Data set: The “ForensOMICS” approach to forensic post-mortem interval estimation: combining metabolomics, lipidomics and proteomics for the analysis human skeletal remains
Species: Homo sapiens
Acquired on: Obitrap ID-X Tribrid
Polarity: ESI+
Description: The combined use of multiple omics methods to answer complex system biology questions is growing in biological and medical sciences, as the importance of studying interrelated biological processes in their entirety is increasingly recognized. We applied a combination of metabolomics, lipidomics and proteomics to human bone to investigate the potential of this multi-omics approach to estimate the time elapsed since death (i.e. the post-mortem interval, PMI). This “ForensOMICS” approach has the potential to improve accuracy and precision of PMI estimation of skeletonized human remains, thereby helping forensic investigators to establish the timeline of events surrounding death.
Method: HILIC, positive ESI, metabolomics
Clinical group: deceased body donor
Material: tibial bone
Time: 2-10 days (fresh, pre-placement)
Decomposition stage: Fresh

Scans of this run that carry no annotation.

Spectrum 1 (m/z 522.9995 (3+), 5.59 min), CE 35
133.085 999
140.046 172
147.348 432
147.358 372
147.367 394
147.375 246
171.479 191
173.457 342
173.464 258
177.111 348
187.485 207
198.934 187
205.384 200
231.731 258
254.179 210
264.171 224
265.162 215
274.433 223
323.066 218
341.931 230
376.563 263
501.559 278
812.428 253

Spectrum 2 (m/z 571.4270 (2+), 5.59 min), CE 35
112.011 97
117.090 116
126.485 97
126.876 101
130.782 105
133.085 999
136.587 116
138.995 109
141.738 104
151.015 132
165.842 138
168.778 127
172.557 151
173.455 724
173.465 838
177.111 272
177.612 165
182.808 115
193.366 118
198.543 134
199.125 147
222.539 131
291.716 156
350.432 148
428.762 192
487.815 151
676.010 171
807.419 158

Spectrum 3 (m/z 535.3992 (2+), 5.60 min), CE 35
118.912 71
121.041 72
124.062 69
126.231 83
129.454 73
132.070 93
133.085 372
137.881 80
138.106 93
142.273 69
148.625 75
164.742 86
173.459 999
177.111 144
179.537 89
186.156 95
187.098 89
191.321 97
196.692 84
217.156 116
262.551 111
299.059 128
396.670 134
452.783 109
471.795 166
527.385 128
651.379 115
710.855 111

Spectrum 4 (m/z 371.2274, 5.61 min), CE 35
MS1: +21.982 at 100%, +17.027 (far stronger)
67.911 847
89.059 999
128.030 679
212.947 814
268.262 885

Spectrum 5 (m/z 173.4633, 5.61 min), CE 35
50.832 221
53.552 168
59.970 177
75.424 157
88.156 176
100.616 173
173.466 999

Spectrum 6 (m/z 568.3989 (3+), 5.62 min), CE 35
140.026 194
150.383 233
167.568 225
169.674 206
173.455 535
173.464 777
174.643 285
177.111 548
184.086 225
214.854 230
263.758 262
266.740 261
334.308 306
413.378 257
452.224 329
551.450 999
555.244 262
636.666 271
764.775 265
788.651 291
1012.002 304
1051.367 376
1235.854 301
1576.413 314

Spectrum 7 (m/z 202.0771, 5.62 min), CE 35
57.023 26
71.062 26
84.101 30
130.070 28
172.027 28
202.077 999

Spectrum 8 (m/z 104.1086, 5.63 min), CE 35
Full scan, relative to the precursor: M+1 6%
58.065 155
59.073 31
60.080 493
104.106 999

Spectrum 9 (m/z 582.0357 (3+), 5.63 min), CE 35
153.538 103
173.454 241
173.463 999
177.111 213
199.124 91
214.404 105
222.140 91
282.278 217
288.176 109
537.533 155
567.584 125
618.902 120
750.590 112
1576.814 129
1591.742 147

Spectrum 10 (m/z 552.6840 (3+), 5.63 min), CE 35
147.514 93
147.521 77
151.725 105
156.635 91
173.458 999
173.467 252
177.111 314
208.876 91
221.137 188
343.653 109
421.476 106
535.455 324
725.594 117
924.841 130
1009.809 122
1418.387 111

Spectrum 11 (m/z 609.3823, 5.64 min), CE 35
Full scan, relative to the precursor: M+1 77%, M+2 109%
85.086 431
89.059 958
105.069 469
133.085 999
158.921 367
177.112 350
182.825 338
219.857 326
241.288 343
378.894 339
409.662 400

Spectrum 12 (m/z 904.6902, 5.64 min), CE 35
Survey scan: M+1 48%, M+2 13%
106.025 630
119.941 602
133.085 976
141.096 639
152.100 675
256.014 887
272.813 999
285.332 930
290.120 837
404.671 893

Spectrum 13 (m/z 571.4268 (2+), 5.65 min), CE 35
111.449 83
116.864 71
117.091 109
122.945 96
133.085 775
133.946 82
134.088 74
136.169 85
148.338 84
151.387 84
152.273 87
154.143 104
158.549 93
159.513 99
173.462 999
177.111 482
183.433 93
183.701 98
221.137 163
236.142 102
428.763 175
437.276 141
563.411 142
679.250 128
685.037 118
716.710 120
780.918 122
888.147 139

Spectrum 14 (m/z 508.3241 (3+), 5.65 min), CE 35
133.085 609
133.953 102
142.261 92
148.961 99
162.042 113
173.458 999
177.111 330
189.298 125
203.661 126
221.136 169
228.954 132
286.089 125
289.012 134
296.922 124
434.211 126
491.428 574
496.002 145
629.272 135
667.494 144
959.458 140
1186.277 150

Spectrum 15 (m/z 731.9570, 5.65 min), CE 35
87.044 237
89.060 999
133.086 931
134.089 191
148.846 149
159.050 146
173.868 150
205.083 172
407.045 162
433.818 190
595.200 178

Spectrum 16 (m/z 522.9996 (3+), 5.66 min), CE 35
133.085 848
133.184 159
151.581 181
157.776 188
160.062 185
162.887 168
172.210 162
173.456 839
173.465 999
177.111 520
179.586 214
221.138 290
251.823 240
277.321 178
1087.553 276
1500.861 276

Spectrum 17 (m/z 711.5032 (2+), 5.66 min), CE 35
133.085 308
143.877 87
146.055 84
148.698 86
150.918 91
161.374 76
173.462 999
182.061 100
185.685 83
190.808 91
236.718 87
239.384 103
456.743 104
664.782 104
725.131 117
1324.710 112

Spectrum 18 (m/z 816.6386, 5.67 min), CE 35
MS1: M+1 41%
89.059 787
101.043 417
129.045 556
133.085 999
133.955 565
141.016 460
145.999 559
187.102 616
209.185 641
281.130 711
494.414 795
711.535 646
751.536 717

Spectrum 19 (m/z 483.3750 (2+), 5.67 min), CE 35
130.756 218
133.085 999
136.074 225
145.982 231
147.341 248
147.350 466
147.360 390
147.371 306
147.379 313
158.447 216
172.058 238
173.462 620
177.111 487
221.137 315
255.856 288
283.173 345
340.210 327
345.078 254
374.453 270
384.645 254
490.696 273
508.245 274
645.109 292
752.466 308
753.112 248
780.358 249
790.362 302
924.156 335

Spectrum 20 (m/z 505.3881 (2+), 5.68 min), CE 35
121.899 95
133.085 724
138.556 105
153.047 139
158.561 98
166.389 104
173.455 234
173.463 999
177.111 357
193.396 110
221.137 268
243.580 136
247.553 132
267.745 128
283.641 139
362.222 224
437.331 135
473.876 135
527.803 129

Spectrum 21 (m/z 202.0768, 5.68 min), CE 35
134.941 32
137.939 36
147.862 32
202.077 999

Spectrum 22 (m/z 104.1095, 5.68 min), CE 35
58.065 198
59.073 40
60.080 594
104.106 999

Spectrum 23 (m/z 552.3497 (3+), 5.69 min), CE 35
144.627 140
146.806 89
150.540 115
168.823 108
172.900 114
173.457 999
173.467 234
177.111 162
221.137 247
225.630 117
243.151 107
283.174 160
372.115 141
402.427 132
431.004 119
535.454 475
938.275 132

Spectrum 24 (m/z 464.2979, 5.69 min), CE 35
73.028 260
78.890 274
84.877 252
86.002 267
89.059 999
133.085 666
177.112 302
254.750 289
447.404 554

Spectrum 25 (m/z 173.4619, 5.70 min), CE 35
50.305 98
51.800 101
53.590 95
56.635 97
58.134 111
79.357 99
82.161 109
94.659 94
95.630 86
98.888 94
170.334 99
173.463 999

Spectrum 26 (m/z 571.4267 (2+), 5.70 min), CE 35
116.079 75
118.967 85
122.531 74
123.197 100
133.085 337
134.088 90
148.950 103
153.445 111
158.432 100
173.458 999
173.468 220
177.111 247
208.532 109
210.947 99
218.620 102
221.137 150
238.272 102
280.883 102
297.312 117
345.480 124
541.763 117
544.005 129
650.109 141
749.324 137
896.419 129
919.490 141
1050.291 126
1106.722 125

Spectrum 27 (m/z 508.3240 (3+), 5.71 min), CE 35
132.916 87
133.085 606
138.086 92
138.628 95
142.988 82
157.366 101
163.491 93
173.463 999
177.112 262
194.376 122
221.137 213
239.148 189
245.893 131
339.873 125
416.414 138
491.428 459
496.132 133
498.778 140
549.441 134
807.136 125
1066.466 155
1306.547 136

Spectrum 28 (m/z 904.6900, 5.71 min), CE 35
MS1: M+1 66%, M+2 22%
133.085 999
137.997 445
144.095 365
144.851 362
198.791 494
232.100 559
243.142 522
256.179 582
279.255 504
406.491 512
412.165 560
486.119 520
615.208 564

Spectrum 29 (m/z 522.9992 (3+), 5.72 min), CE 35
131.483 48
133.085 250
155.098 58
163.569 54
173.460 999
177.111 166
238.717 55
272.473 75
714.166 73
757.856 89
784.483 69
950.369 78
1168.451 72

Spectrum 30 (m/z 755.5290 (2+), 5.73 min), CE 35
133.085 449
133.529 94
155.893 98
173.458 999
173.467 278
177.111 149
181.575 132
221.138 244
221.160 144
229.665 147
239.229 132
254.633 140
343.620 125
800.774 154
1009.428 149
1354.613 147

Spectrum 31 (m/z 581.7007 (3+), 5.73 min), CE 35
160.676 138
173.444 175
173.453 522
173.466 999
173.476 202
175.614 143
199.124 216
205.401 153
221.138 311
280.420 195
282.278 305
327.025 179
465.278 180
605.031 185
663.351 176
940.440 186
1159.131 220

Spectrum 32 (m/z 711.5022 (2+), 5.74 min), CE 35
125.031 103
133.085 620
134.556 99
163.176 95
173.463 999
177.112 242
221.138 237
278.742 123
287.822 129
309.979 139
334.577 127
353.216 141
366.339 140
389.357 144
404.464 140
409.823 140
425.882 123
491.087 122
598.739 124
636.046 138
711.506 139
824.524 141
876.742 146
960.689 178
964.706 150

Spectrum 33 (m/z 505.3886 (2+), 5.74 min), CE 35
100.141 87
103.991 82
110.507 117
114.566 109
115.157 119
119.081 111
133.085 999
153.309 119
155.408 143
173.455 439
173.464 899
177.111 616
197.823 179
199.124 185
218.319 144
219.261 140
221.138 179
229.052 150
260.744 144
262.947 152
264.034 165
318.010 147
329.388 167
362.220 313
547.330 375

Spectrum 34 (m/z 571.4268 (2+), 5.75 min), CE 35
117.091 99
128.948 101
129.950 130
133.085 999
134.089 195
134.324 116
173.458 398
177.111 504
205.693 116
218.395 156
221.138 204
221.639 269
226.212 144
243.151 175
275.162 136
300.563 141
309.853 136
319.762 157
327.111 157
341.339 187
342.638 160
418.221 146
428.763 245
531.818 156
660.589 185
839.193 163
949.722 165
1028.478 161

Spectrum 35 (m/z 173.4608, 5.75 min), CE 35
52.390 285
65.719 282
69.497 362
75.554 271
75.801 350
78.387 345
87.816 314
130.293 370
143.033 290
151.990 289
168.465 349
173.463 999

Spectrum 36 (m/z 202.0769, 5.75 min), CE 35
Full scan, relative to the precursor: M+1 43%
61.091 32
62.060 48
102.091 117
112.123 30
175.908 30
197.086 36
202.077 999

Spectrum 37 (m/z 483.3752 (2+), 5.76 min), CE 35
106.318 55
111.221 63
128.612 75
133.085 335
136.316 76
139.433 66
151.840 90
162.540 84
169.859 73
173.459 999
184.891 99
213.998 78
271.229 94
340.207 120
341.794 91
402.843 101
416.633 95
486.626 90
567.829 99
737.257 103
784.618 123
808.523 109
844.290 99

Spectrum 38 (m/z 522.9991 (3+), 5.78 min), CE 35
131.069 148
133.085 999
145.010 152
173.456 360
173.464 335
177.111 470
183.758 164
192.131 156
221.137 258
279.379 196
668.219 209
1072.343 202
1220.949 203
1366.427 218
1509.006 232

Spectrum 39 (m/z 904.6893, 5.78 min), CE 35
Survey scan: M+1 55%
128.853 584
133.085 999
310.669 712
435.858 778
455.250 943
584.632 806
597.537 981
819.940 906

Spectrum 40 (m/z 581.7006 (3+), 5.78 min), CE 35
143.859 315
144.607 294
147.344 487
147.353 578
147.363 764
147.371 386
155.099 406
162.235 399
166.227 387
173.459 808
177.111 999
184.846 370
190.531 365
202.993 408
214.665 485
282.278 777
322.145 405
342.689 481
537.533 886
767.424 550
893.317 422
900.745 483
965.562 523

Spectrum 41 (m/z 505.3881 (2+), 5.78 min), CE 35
109.475 90
117.090 103
121.587 100
126.439 128
130.055 103
133.085 999
139.405 114
142.480 120
144.845 114
173.460 306
177.111 450
182.066 125
183.568 129
196.228 139
199.125 134
221.137 361
275.636 139
296.161 189
304.170 164
362.220 312
364.304 165
403.237 147
467.695 145
470.781 210
503.599 155
667.690 155
725.994 170
742.402 172

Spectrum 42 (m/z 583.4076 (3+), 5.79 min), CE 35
147.329 422
147.337 463
147.347 553
147.355 861
147.364 873
147.373 465
147.382 569
147.391 466
148.082 400
154.285 440
155.491 440
162.654 370
173.462 724
177.112 999
189.855 441
197.840 458
199.124 495
281.285 499
281.328 417
284.738 537
333.408 484
538.538 965
963.329 564
1038.305 526
1321.893 549
1484.025 603
1669.452 552

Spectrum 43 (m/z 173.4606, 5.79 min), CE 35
50.954 999
51.054 734
81.933 874
162.809 876

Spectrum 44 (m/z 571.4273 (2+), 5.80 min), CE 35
123.169 211
129.167 243
133.085 999
140.879 218
141.042 210
144.920 218
145.335 251
146.972 245
147.344 320
147.354 467
147.364 496
147.375 335
147.382 235
173.461 669
173.520 235
193.588 257
203.696 242
204.850 227
210.796 274
214.365 242
303.052 254
326.369 302
408.328 305
563.919 382
567.459 310
817.038 306
833.517 323
1124.914 331

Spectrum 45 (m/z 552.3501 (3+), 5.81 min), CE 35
162.592 97
166.194 90
173.462 999
174.318 82
177.111 297
199.124 108
221.138 227
221.883 108
294.739 95
535.455 733
636.825 115
833.636 115
846.420 121

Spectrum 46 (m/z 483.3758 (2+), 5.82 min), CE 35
105.222 266
132.045 285
132.167 295
133.085 999
147.345 274
147.354 668
147.364 694
147.374 398
147.384 347
147.392 359
157.994 308
170.221 303
173.462 774
177.112 678
221.138 356
223.300 370
264.138 384
269.232 345
283.174 555
284.176 387
352.492 391
525.441 408
575.372 360
726.585 391
915.241 407

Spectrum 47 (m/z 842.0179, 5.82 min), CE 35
89.059 788
133.085 999
161.144 419
177.111 484
563.835 473
700.469 455

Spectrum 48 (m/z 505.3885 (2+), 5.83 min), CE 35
99.026 71
102.538 108
105.668 116
113.799 103
117.091 133
121.456 110
121.989 142
133.085 999
173.457 922
173.466 470
177.111 437
179.060 143
221.138 319
225.283 168
243.149 151
251.665 157
362.724 178
486.096 189
547.325 162
708.772 158
779.470 155

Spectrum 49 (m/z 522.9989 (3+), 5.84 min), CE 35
133.085 508
140.529 104
166.381 104
173.459 999
177.111 210
201.367 94
215.480 105
221.137 231
239.669 104
281.365 104
344.162 104
513.209 134
582.237 119
659.365 126
702.736 114
1097.019 137

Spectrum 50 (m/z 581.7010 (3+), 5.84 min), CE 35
168.010 106
173.214 114
173.455 391
173.464 999
177.111 307
181.784 99
221.138 149
238.743 131
247.475 125
260.469 151
264.904 126
282.278 279
309.190 146
320.571 129
431.419 130
491.878 133
537.530 346
648.862 145
714.728 148
723.053 147
767.776 141
944.568 146
1071.044 147

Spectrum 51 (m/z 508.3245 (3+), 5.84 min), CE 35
133.085 684
173.452 157
173.460 999
176.136 111
177.111 250
199.125 213
221.137 156
239.148 148
247.169 117
276.010 127
395.302 126
415.185 117
490.182 127
491.429 670
521.889 136
546.253 141
902.779 145
1484.450 144
